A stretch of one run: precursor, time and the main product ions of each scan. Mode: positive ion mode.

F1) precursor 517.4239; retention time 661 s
#mz	Rel. Int.
123.117	320
164.108	512
175.117	302
175.143	355
191.110	401
192.082	279
193.009	390
215.096	285
219.132	273
224.926	267
225.027	413
237.024	262
263.230	297
270.315	587
274.254	267
286.310	407
293.132	314
314.208	407
318.153	314
334.120	343
344.176	285
374.762	285
388.266	326
457.394	500
459.411	546
475.453	262
494.553	273
498.282	314
503.412	302
514.532	930
514.710	262
515.366	349
515.436	314
515.480	988
515.540	1000
517.424	750

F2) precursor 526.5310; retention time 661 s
#mz	Rel. Int.
102.093	78
111.120	140
125.135	82
130.157	75
151.148	82
161.011	78
197.232	76
240.233	85
244.293	82
249.107	78
251.255	132
256.309	84
258.315	121
264.274	93
268.262	81
270.278	96
283.207	94
283.271	79
300.286	76
305.163	76
411.370	109
437.333	87
449.460	122
457.358	84
475.284	75
483.357	84
485.291	84
506.498	110
507.549	135
508.511	79
509.568	82
523.566	137
523.589	235
524.551	96
524.603	163
526.532	1000

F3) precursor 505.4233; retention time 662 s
#mz	Rel. Int.
121.101	503
123.115	386
135.115	497
137.130	365
173.131	407
177.048	352
192.101	338
192.140	345
198.230	497
226.257	441
230.982	365
233.221	441
237.104	345
237.159	386
256.266	435
264.269	421
268.267	779
282.275	1000
283.228	352
284.300	372
294.284	400
341.181	359
352.140	448
383.284	379
391.218	393
443.373	345
449.300	393
459.346	559
464.216	421
477.513	683
487.466	345
503.361	621
503.408	393
503.453	517
503.534	448
505.424	614

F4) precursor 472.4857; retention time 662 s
#mz	Rel. Int.
111.115	87
132.986	94
145.097	106
148.981	268
161.092	101
181.082	161
184.121	142
190.125	118
202.123	96
218.080	152
225.108	130
243.188	92
245.257	101
262.253	96
270.092	84
282.319	84
287.179	104
288.157	120
298.314	176
304.298	104
329.207	133
335.255	118
371.188	87
374.212	157
378.385	99
399.236	101
409.316	135
425.308	82
428.154	82
428.343	94
432.384	94
455.386	142
469.361	101
469.391	96
470.370	241
472.486	1000

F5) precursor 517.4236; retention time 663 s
#mz	Rel. Int.
90.979	206
116.989	186
146.033	283
175.952	186
181.075	219
194.995	259
203.178	308
205.192	190
208.796	259
241.276	283
261.067	263
268.292	186
270.311	866
312.330	211
313.138	215
313.166	223
321.256	308
338.360	332
341.155	259
361.311	178
389.203	178
404.197	202
455.346	211
457.407	251
476.477	211
489.509	247
500.375	190
500.513	206
512.112	316
514.111	397
514.536	1000
515.362	534
515.445	364
515.453	227
515.490	263
515.542	571

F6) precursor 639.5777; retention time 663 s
#mz	Rel. Int.
123.118	133
136.122	107
151.145	118
165.121	99
177.008	116
189.165	113
226.207	111
241.273	107
264.280	139
270.089	96
279.261	94
283.268	167
284.290	94
286.345	103
289.218	137
300.947	96
305.235	94
310.305	99
319.140	103
333.314	148
337.358	129
339.263	109
340.293	94
364.995	131
383.281	116
401.408	94
403.418	111
477.432	103
511.554	105
519.457	129
550.592	99
578.519	139
593.557	146
637.507	111
637.604	191
639.582	1000

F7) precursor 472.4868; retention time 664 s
#mz	Rel. Int.
93.073	93
121.101	93
123.118	91
132.103	61
146.018	104
147.121	83
149.133	65
150.021	97
159.120	105
160.119	86
184.978	97
203.093	65
205.056	59
211.037	91
216.194	83
273.146	88
287.176	64
287.213	65
288.164	81
309.158	67
361.184	75
371.361	112
373.302	67
375.386	93
399.125	65
405.285	75
410.319	81
431.166	69
431.203	91
440.996	91
469.315	151
470.439	72
470.530	70
472.488	1000

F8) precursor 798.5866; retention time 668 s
#mz	Rel. Int.
124.081	81
132.987	63
133.099	73
143.105	66
161.130	63
184.075	74
193.122	80
201.096	63
219.056	73
253.069	91
258.948	81
261.058	69
264.269	82
266.277	66
309.136	122
348.138	65
349.139	63
353.160	74
356.350	89
381.186	66
417.242	114
466.528	65
494.556	128
507.350	70
529.359	74
530.493	70
560.502	92
561.515	96
585.579	76
679.606	74
686.865	77
697.608	74
731.562	66
780.558	89
796.355	71
798.584	1000

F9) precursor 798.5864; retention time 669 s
#mz	Rel. Int.
153.139	62
165.123	80
175.123	66
181.102	57
184.078	72
185.073	61
210.114	92
231.191	72
258.175	76
259.131	57
264.270	70
275.167	62
304.145	58
311.115	57
313.092	58
313.128	64
321.103	79
327.144	62
327.238	62
349.147	56
383.207	64
385.264	59
408.240	61
440.266	66
491.411	63
494.568	146
495.569	69
511.416	74
590.525	57
606.623	58
618.643	91
725.562	57
731.572	83
741.661	64
756.547	80
798.581	1000

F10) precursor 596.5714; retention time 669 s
#mz	Rel. Int.
97.106	289
109.105	199
122.081	179
123.118	199
124.088	168
175.141	227
201.087	196
210.889	189
264.267	791
265.274	357
269.142	206
282.282	168
282.321	254
283.260	213
284.249	172
287.227	192
309.295	179
311.294	1000
312.295	550
316.316	168
319.328	189
325.216	179
333.162	175
339.329	199
343.226	186
388.329	254
393.234	196
433.406	179
436.499	217
483.536	203
492.554	186
518.461	182
536.522	168
593.548	203
593.693	172
594.595	268

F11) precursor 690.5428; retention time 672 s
#mz	Rel. Int.
123.122	80
125.133	101
150.103	107
166.098	85
181.123	85
226.248	123
235.018	99
283.281	73
294.229	73
306.211	80
309.280	95
327.216	74
341.221	103
342.909	82
387.397	93
399.812	82
403.437	77
409.344	87
460.480	80
471.431	77
494.563	118
516.525	106
521.747	85
560.499	222
561.494	134
577.387	76
619.510	80
628.521	79
633.514	99
659.590	120
687.548	202
687.586	129
687.718	76
688.563	178
688.644	106
690.545	1000

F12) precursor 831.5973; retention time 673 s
#mz	Rel. Int.
133.074	140
144.117	207
149.092	130
151.099	188
151.121	116
152.063	112
152.080	142
152.117	109
158.969	107
166.094	240
215.169	140
226.953	453
233.036	112
244.067	119
244.940	153
261.119	142
270.315	153
293.023	109
293.168	123
294.165	142
294.937	195
308.079	128
308.118	130
326.097	137
379.194	123
394.248	126
494.561	237
495.567	177
514.819	112
538.522	116
561.521	133
711.527	135
766.535	121
829.695	123
829.739	219
831.599	1000

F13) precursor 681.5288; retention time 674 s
#mz	Rel. Int.
109.103	86
112.088	88
137.128	73
144.120	115
145.061	87
153.056	93
155.066	76
163.030	110
163.076	76
171.009	84
181.051	333
181.081	84
182.053	98
191.070	128
192.075	104
207.064	134
209.081	220
209.230	76
235.059	168
236.053	79
253.069	1000
254.070	273
279.181	86
309.134	116
426.383	73
457.410	79
459.325	86
477.472	86
494.589	75
560.505	126
561.503	144
612.444	80
615.478	77
663.462	106
664.458	112
665.978	87

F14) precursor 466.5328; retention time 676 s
#mz	Rel. Int.
104.979	71
120.990	48
147.120	63
170.090	51
171.129	52
207.208	54
215.049	96
226.243	39
237.052	60
242.281	54
244.261	76
245.273	52
256.255	50
261.144	63
268.302	82
270.265	85
272.288	136
273.284	87
284.289	92
317.207	52
322.344	63
335.069	73
352.159	86
354.101	89
367.056	70
375.201	54
394.303	52
412.153	66
419.242	41
424.320	45
447.175	64
451.443	63
462.214	47
463.343	61
464.434	52
466.537	1000

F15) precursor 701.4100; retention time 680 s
#mz	Rel. Int.
141.131	72
151.148	86
166.164	55
177.162	73
183.205	74
184.072	1000
185.072	112
195.002	92
207.067	89
209.002	57
209.086	54
240.141	66
253.070	61
254.077	59
271.073	58
281.004	74
284.259	104
337.272	61
338.271	61
350.157	107
351.164	68
357.209	108
416.283	55
484.499	54
560.494	70
563.491	62
564.499	59
622.028	54
635.517	76
643.616	70
644.494	55
683.429	68
685.437	189
686.434	68
698.572	70
701.412	858

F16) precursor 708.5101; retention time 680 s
#mz	Rel. Int.
149.131	84
184.070	65
282.275	75
304.245	98
332.258	69
417.285	82
419.229	120
427.380	81
439.193	182
495.262	273
495.340	81
496.275	182
513.524	70
551.327	758
551.576	67
552.334	154
553.314	82
565.516	78
607.389	1000
608.395	333
609.392	182
639.493	147
640.523	106
641.525	66
663.347	85
663.455	692
664.452	474
664.643	81
665.451	147
669.463	72
686.478	150
687.466	198
688.456	106
705.569	170
706.556	129
706.946	65

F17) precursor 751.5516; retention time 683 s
#mz	Rel. Int.
83.106	119
94.065	71
130.156	73
165.084	70
184.067	68
205.103	68
210.987	70
214.961	98
216.924	87
222.995	86
275.265	75
361.274	71
371.229	70
402.818	94
482.526	79
494.574	68
551.326	165
552.344	117
560.491	76
607.388	160
608.391	122
619.520	94
619.566	78
663.454	135
664.464	70
666.458	83
668.055	71
685.432	1000
686.438	586
686.591	117
686.644	70
687.434	141
690.070	86
748.575	148
749.491	68
749.589	78

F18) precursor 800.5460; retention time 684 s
#mz	Rel. Int.
100.052	78
121.069	87
122.068	90
123.078	90
131.124	106
134.072	74
135.002	97
135.075	71
135.093	216
136.087	292
137.071	234
137.107	708
138.066	109
138.102	1000
139.089	535
139.120	103
140.083	374
140.119	149
141.085	85
141.103	91
184.069	377
253.063	71
261.214	68
264.264	71
399.362	68
609.385	74
619.566	71
619.631	74
659.451	70
665.467	105
685.433	93
686.440	70
686.602	70
727.468	78
796.528	79
797.633	87

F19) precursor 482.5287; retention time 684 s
#mz	Rel. Int.
95.083	51
133.103	46
134.020	59
135.004	47
226.250	82
227.251	47
228.241	49
230.246	45
237.113	53
240.266	42
254.248	52
254.282	328
258.097	57
258.274	118
259.275	60
270.007	59
282.312	43
282.355	48
283.308	52
286.310	43
295.146	53
297.189	76
305.109	56
314.165	49
338.349	67
401.168	45
422.254	77
446.451	40
461.166	47
464.331	56
464.518	293
465.521	93
466.515	41
466.681	61
480.549	289
482.530	1000

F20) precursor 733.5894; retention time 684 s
#mz	Rel. Int.
124.089	105
133.110	67
144.117	85
152.117	80
155.172	102
181.190	78
184.073	263
242.064	73
265.278	91
313.271	90
339.299	72
345.198	87
369.355	63
477.475	91
538.576	78
549.369	70
551.343	67
576.507	72
589.413	77
592.568	103
619.514	72
620.521	63
646.559	70
663.050	91
664.489	90
668.410	78
670.581	100
671.513	123
672.548	77
688.444	91
689.438	121
692.271	73
730.404	80
730.618	78
731.539	459
733.590	1000

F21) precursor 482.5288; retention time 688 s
#mz	Rel. Int.
105.071	19
148.980	19
207.058	15
212.234	32
226.251	38
228.262	16
240.269	45
242.286	23
254.282	203
255.288	36
256.268	22
256.294	16
258.277	103
259.281	41
260.277	17
268.295	22
282.316	32
287.149	17
296.328	19
297.343	19
391.260	18
422.459	32
425.291	18
436.459	21
451.506	21
464.515	145
465.240	23
465.458	15
465.531	30
474.128	17
477.419	19
479.819	17
480.268	17
480.548	196
480.686	15
482.529	1000

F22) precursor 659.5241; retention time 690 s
#mz	Rel. Int.
109.076	121
112.897	176
117.054	162
121.101	164
123.113	142
132.012	104
264.952	126
270.978	116
282.279	116
319.224	114
326.310	118
341.298	106
356.278	118
363.340	123
379.348	116
429.339	147
465.450	130
494.562	159
495.274	118
541.483	133
543.344	118
550.662	121
597.486	130
598.488	133
599.507	203
601.509	142
607.409	181
618.514	111
621.370	145
640.574	116
656.522	118
656.569	126
657.373	121
657.532	220
657.616	275
659.527	1000

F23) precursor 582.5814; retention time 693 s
#mz	Rel. Int.
121.099	92
151.155	96
167.103	104
178.092	98
205.112	155
218.914	105
222.227	96
252.262	109
254.281	207
255.282	96
264.269	187
265.265	116
269.250	94
270.281	150
271.122	98
282.310	294
284.293	109
298.312	342
299.319	100
300.283	96
300.312	104
311.293	342
312.297	200
314.296	109
317.313	100
337.157	94
339.138	96
367.208	109
431.463	116
451.223	102
455.345	118
464.507	94
521.574	94
524.507	96
579.623	165
582.582	1000

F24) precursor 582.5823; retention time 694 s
#mz	Rel. Int.
97.102	122
133.085	102
167.181	120
185.191	129
232.035	100
254.283	248
264.267	163
279.267	137
282.275	100
282.316	118
295.243	109
297.275	113
298.305	403
299.315	170
300.292	152
306.267	172
307.253	105
311.295	416
312.300	152
313.314	157
317.342	137
324.245	131
325.273	120
376.400	131
429.436	118
431.459	129
463.249	102
492.549	102
493.555	122
505.538	115
511.401	118
559.782	131
566.569	216
580.373	137
580.443	137
582.581	1000

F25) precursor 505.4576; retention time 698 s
#mz	Rel. Int.
111.061	505
124.086	568
129.122	568
166.098	600
175.038	684
190.049	526
195.094	484
225.179	579
233.036	474
233.184	442
235.912	463
242.284	600
263.159	432
267.225	621
270.322	737
273.070	568
279.155	432
282.310	505
284.290	516
309.137	495
329.287	474
335.117	537
367.224	463
421.447	442
439.207	621
445.403	589
446.158	684
461.347	442
472.468	432
477.306	610
503.306	726
503.362	737
503.414	1000
503.453	726
503.493	811
505.457	474

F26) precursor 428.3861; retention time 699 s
#mz	Rel. Int.
123.118	93
130.159	70
135.076	94
173.079	78
190.098	45
217.074	75
232.138	81
233.111	53
245.111	53
247.248	93
251.249	48
255.121	65
259.118	76
285.212	55
294.209	96
310.355	56
312.298	88
324.324	84
359.117	60
393.242	71
410.335	53
425.459	91
426.305	66
426.379	73
426.444	55
428.387	1000

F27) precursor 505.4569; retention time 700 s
#mz	Rel. Int.
95.097	351
97.073	292
109.101	351
137.100	734
151.147	292
165.130	390
177.098	266
213.077	357
241.273	344
254.248	266
256.262	747
268.296	435
269.308	422
270.319	740
289.224	273
305.193	305
311.220	305
322.207	403
326.220	325
375.047	318
377.152	422
402.200	435
418.411	344
421.440	312
443.415	305
457.383	273
457.430	286
460.330	344
488.517	312
492.552	305
502.538	403
503.309	286
503.349	474
503.435	597
503.545	409
505.461	1000

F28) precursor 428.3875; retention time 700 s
#mz	Rel. Int.
110.105	59
122.061	61
123.113	40
167.085	37
175.027	42
177.161	47
181.078	47
214.126	63
226.045	51
231.076	45
234.211	34
255.136	39
293.230	33
301.205	48
302.175	31
309.168	45
309.353	51
310.046	43
311.283	52
314.197	33
341.173	42
360.190	35
382.311	37
385.236	34
385.263	35
425.459	79
426.275	77
426.365	44
428.386	1000

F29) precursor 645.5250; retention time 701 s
#mz	Rel. Int.
124.083	94
124.121	116
134.091	94
134.999	94
161.129	137
163.073	97
175.096	111
206.090	97
216.913	88
247.227	99
264.265	113
265.258	94
265.281	101
282.280	107
285.255	121
325.330	137
363.249	104
370.877	92
373.185	106
373.266	101
525.464	88
528.482	101
574.510	116
583.505	185
583.573	111
585.487	312
585.596	99
585.750	94
586.483	102
587.497	126
588.497	92
589.527	144
643.398	182
643.500	159
643.560	120
645.523	1000

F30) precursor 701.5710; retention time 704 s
#mz	Rel. Int.
109.111	173
127.149	131
135.007	155
148.089	168
166.136	184
176.065	149
184.070	1000
185.069	136
191.124	195
195.211	160
220.054	189
277.182	179
301.202	144
308.184	157
311.262	160
324.192	184
337.268	165
386.381	157
403.278	144
404.828	149
482.528	139
494.574	184
502.547	144
555.547	133
560.478	157
563.464	221
564.468	165
574.522	304
589.494	157
635.387	152
641.565	216
642.560	141
642.840	133
699.443	133
699.616	171
701.570	765

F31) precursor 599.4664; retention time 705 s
#mz	Rel. Int.
97.104	49
109.104	66
110.060	40
111.118	80
113.134	118
118.090	52
122.083	87
123.118	55
124.092	53
132.987	54
151.153	58
157.105	45
162.052	59
188.100	50
226.955	40
279.135	40
282.276	41
295.151	60
307.194	40
311.295	318
312.298	163
313.276	49
331.151	45
331.187	53
333.198	44
388.344	42
403.434	95
501.479	55
515.501	40
516.367	40
596.501	49
596.617	40
597.458	49
597.615	58
597.881	42
599.466	1000

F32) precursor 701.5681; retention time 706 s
#mz	Rel. Int.
125.002	152
125.133	105
164.009	101
164.957	124
165.110	133
175.144	116
178.113	109
184.071	479
185.074	109
216.923	131
241.258	129
277.295	122
278.212	118
299.270	161
308.893	124
313.110	101
327.184	120
337.271	105
348.372	101
394.366	103
424.374	144
449.094	112
485.500	135
561.521	107
562.539	116
574.519	324
605.556	109
641.557	189
642.579	114
643.610	122
644.551	155
645.475	131
680.607	109
699.557	103
699.622	245
701.571	1000

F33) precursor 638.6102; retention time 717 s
#mz	Rel. Int.
110.096	163
135.113	98
138.903	100
141.161	98
149.136	157
153.949	126
165.092	130
170.113	100
205.198	132
211.201	106
213.179	130
238.932	126
247.244	120
252.266	244
253.276	106
264.266	1000
265.270	102
268.265	94
273.254	96
282.279	496
301.226	120
309.165	120
309.273	128
314.303	110
317.242	110
318.227	191
337.270	114
340.293	98
356.351	226
357.235	136
448.466	138
503.503	156
536.539	110
578.160	102
590.580	246
638.613	134

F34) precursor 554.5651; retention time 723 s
#mz	Rel. Int.
100.078	101
133.085	122
135.115	120
147.118	124
215.189	132
223.066	114
254.295	149
264.269	393
265.267	271
266.280	107
268.299	107
270.317	105
282.280	223
283.318	105
285.289	105
286.303	112
297.220	132
298.263	134
313.195	140
323.186	118
349.239	107
373.236	110
419.151	107
464.517	130
465.548	114
493.444	109
493.554	155
506.346	141
506.534	107
506.565	176
534.571	234
551.356	118
551.596	116
551.637	109
552.533	180
554.563	1000

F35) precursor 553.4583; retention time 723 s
#mz	Rel. Int.
116.081	169
123.120	169
127.149	130
193.083	134
193.119	120
215.180	125
250.254	264
254.281	280
255.280	259
256.128	146
256.253	164
258.877	146
264.266	764
265.264	248
268.297	243
270.272	241
270.309	243
271.322	153
282.280	333
283.284	148
284.294	340
297.168	130
326.687	130
327.136	120
403.194	120
415.347	137
421.372	130
469.326	123
493.563	164
520.571	125
534.560	308
550.623	368
551.352	123
551.579	178
551.634	201
553.460	1000

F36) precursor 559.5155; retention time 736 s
#mz	Rel. Int.
110.072	93
111.118	79
124.108	90
138.061	85
175.952	78
255.238	104
256.816	96
271.256	71
281.204	74
282.277	364
299.310	153
307.310	113
308.295	219
320.295	71
324.326	126
325.320	119
325.359	87
331.173	68
357.149	73
378.257	95
383.191	101
415.444	82
425.423	81
433.108	93
499.282	74
499.453	82
501.461	122
515.428	88
518.456	84
532.794	79
540.119	93
556.576	271
557.375	91
557.490	214
557.583	324
559.514	1000

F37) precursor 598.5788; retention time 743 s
#mz	Rel. Int.
49.989	102
109.105	76
124.092	126
135.007	114
149.077	70
176.063	70
193.191	70
216.085	96
219.014	79
241.085	91
255.117	78
274.982	78
279.124	73
280.251	96
282.272	78
282.314	96
283.271	82
285.289	88
286.313	104
293.254	90
295.236	101
298.300	73
310.309	73
311.295	1000
311.334	76
311.960	91
312.296	290
313.159	70
339.329	120
388.345	78
394.286	76
552.548	70
596.291	75
596.567	146
596.610	251
598.571	159

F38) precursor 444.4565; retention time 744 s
#mz	Rel. Int.
115.079	103
135.005	199
141.090	148
143.121	108
149.014	143
151.123	68
166.095	105
167.119	134
186.104	136
204.211	171
219.103	115
224.124	150
225.167	136
251.161	98
273.090	112
277.142	129
302.839	56
325.158	157
347.326	91
375.089	91
384.266	110
385.201	87
398.323	56
399.157	77
399.244	66
399.315	148
401.276	84
403.302	136
403.350	66
422.851	169
429.429	96
432.231	110
440.315	94
442.344	96
442.395	117
444.454	1000

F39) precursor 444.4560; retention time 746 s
#mz	Rel. Int.
107.085	113
133.085	99
133.101	78
138.098	113
139.074	124
158.153	136
162.132	87
193.078	113
233.071	131
249.267	115
251.163	124
255.168	129
263.200	120
271.151	101
275.090	83
297.096	115
304.211	143
333.292	71
351.211	55
369.294	69
375.155	103
399.315	53
401.220	80
401.335	83
404.276	64
406.185	83
418.261	71
425.172	106
442.378	83
444.456	1000

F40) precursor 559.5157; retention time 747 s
#mz	Rel. Int.
125.062	25
128.128	38
177.095	32
184.980	25
193.003	27
197.000	24
205.078	22
226.957	26
227.953	29
235.124	25
236.994	23
246.217	30
280.294	22
282.241	29
282.275	53
283.271	23
286.314	24
291.259	31
299.307	23
301.999	25
307.280	22
307.309	34
308.296	65
332.323	31
338.278	29
352.893	32
499.448	25
500.452	23
512.501	30
541.523	27
556.583	56
557.442	58
557.480	31
557.535	23
557.584	54
559.516	1000

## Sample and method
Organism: Homo sapiens
Instrument: maXis
This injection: clinical group: cystic fibrosis; material: cystic fibrosis sputum; treatment: culture in medium at set pH; dose: pH 7.5
Study: WinCF pH Experiment Dec 2015
Accession: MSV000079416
